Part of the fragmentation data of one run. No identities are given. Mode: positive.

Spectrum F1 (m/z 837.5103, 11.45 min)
strong (>30%): 165.0912 835.0273 835.5310 837.5095
medium (5-30%): 133.0855 144.0767 149.0953 166.0913 177.1117 178.1184 188.1042 191.1070 210.1164 247.0997 249.1118 265.1083 293.1382 555.4069

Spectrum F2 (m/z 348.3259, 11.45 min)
strong (>30%): 348.3265
medium (5-30%): 122.0900 134.0953

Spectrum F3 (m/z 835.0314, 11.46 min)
strong (>30%): 133.0858 144.0765 165.0903 293.1393 832.5531 835.0330
medium (5-30%): 149.0958 166.0902 177.1125 188.1033 221.1385 232.1306 249.1115 294.1439 555.4039 556.4067 789.4490 833.0554

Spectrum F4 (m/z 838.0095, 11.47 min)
strong (>30%): 165.0920 835.0305 835.5320 836.0363 838.0102
medium (5-30%): 133.0880 144.0775 149.0965 166.0903 177.1133 188.1051 210.1160 249.1127 250.1166 265.1097 293.1389 393.2114 555.4055

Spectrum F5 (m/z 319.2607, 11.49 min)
strong (>30%): 319.2615
medium (5-30%): 278.1487

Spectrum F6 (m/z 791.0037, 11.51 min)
strong (>30%): 407.3137
medium (5-30%): 408.3163 791.0043
weak (<5%): 144.0762 165.0914 788.5245

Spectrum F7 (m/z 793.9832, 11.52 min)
strong (>30%): 407.3132
medium (5-30%): 165.0908 408.3163 409.3175 791.0042 791.5073 792.0057 793.9825

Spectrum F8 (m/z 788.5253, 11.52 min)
strong (>30%): 407.3127
medium (5-30%): 133.0860 144.0762 165.0909 166.0902 184.0728 408.3160 788.5250
weak (<5%): 149.0965 177.1114 188.1018 249.1120 293.1381 297.2808 555.4067

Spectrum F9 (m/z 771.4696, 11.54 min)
strong (>30%): 768.9921 769.4933 771.4698
medium (5-30%): 133.0862 144.0771 149.0940 165.0914 166.0895 177.1121 249.1118 293.1375
weak (<5%): 99.0436 184.0731 188.1010 265.1074 555.4025 657.3653 768.0150

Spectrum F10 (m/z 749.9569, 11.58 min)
strong (>30%): 746.9773 747.4788 749.9568
medium (5-30%): 99.0435 133.0865 144.0775 165.0907 166.0892 177.1119 184.0721 249.1133 293.1392 313.2722 747.9813
weak (<5%): 149.0973 188.1006 524.2808 555.4033

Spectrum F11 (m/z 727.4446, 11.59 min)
strong (>30%): 724.9670 727.4429
medium (5-30%): 144.0763 165.0906 166.0904 177.1109 188.1037 221.1386 249.1124 293.1376 725.4691
weak (<5%): 133.0856 149.0954 313.2743 511.3790 555.3998 711.5653 716.4586

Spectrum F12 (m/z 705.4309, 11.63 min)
strong (>30%): 702.9526 703.4559 705.4307
medium (5-30%): 133.0851 144.0767 149.0955 165.0920 166.0898 184.0743 249.1133 293.1376 480.2559 511.3744 694.4482 694.9424 703.5813
weak (<5%): 126.0672 702.3913

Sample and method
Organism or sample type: Homo sapiens
Acquired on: maXis
Study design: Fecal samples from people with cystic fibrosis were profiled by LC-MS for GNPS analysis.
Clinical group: cystic fibrosis
Material: feces
Dataset: CF Fecal study
Keywords: cystic fibrosis, fecal
